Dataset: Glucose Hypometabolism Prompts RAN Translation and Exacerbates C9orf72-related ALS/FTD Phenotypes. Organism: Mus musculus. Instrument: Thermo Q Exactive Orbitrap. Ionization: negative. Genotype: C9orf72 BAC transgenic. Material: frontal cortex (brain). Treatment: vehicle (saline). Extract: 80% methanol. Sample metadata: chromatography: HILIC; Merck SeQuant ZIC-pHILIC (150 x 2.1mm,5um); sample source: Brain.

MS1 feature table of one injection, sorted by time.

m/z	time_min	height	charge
338.998	7.83	2.5e4	-
328.045	7.83	2.3e4	-
236.992	7.83	2.3e4	-
174.962	7.83	2.3e4	-
215.129	7.83	2.1e4	-
289.037	7.83	2.1e4	-
286.974	7.83	1.7e4	-
132.982	7.86	5.0e4	-
348.953	7.86	4.6e4	-
168.836	7.86	3.9e4	-
185.978	7.86	2.6e4	-
192.998	7.88	1.4e5	-
186.973	7.88	1.1e5	-
211.008	7.88	1.0e5	-
192.002	7.88	4.0e4	-
210.012	7.88	3.0e4	-
148.991	7.88	3.0e4	-
328.984	7.88	2.7e4	-
293.033	7.90	2.9e4	-
271.975	7.92	7.2e4	-
925.707	7.92	7.2e4	-
280.067	7.92	5.7e4	-
177.957	7.92	5.4e4	-
186.692	7.92	2.3e4	-
289.985	7.94	1.6e5	1
381.009	7.94	8.6e4	-
272.972	7.94	5.3e4	-
71.014	7.96	1.7e5	-
281.051	7.96	1.7e5	1
269.979	7.96	1.5e5	-
186.976	7.96	9.7e4	-
185.012	7.96	9.4e4	-
290.983	7.96	9.3e4	-
305.023	7.96	6.9e4	-
203.023	7.96	6.7e4	-
215.993	7.96	5.9e4	-
271.105	7.96	5.5e4	-
263.012	7.96	5.5e4	-
277.024	7.96	5.4e4	-
135.027	7.96	5.0e4	-
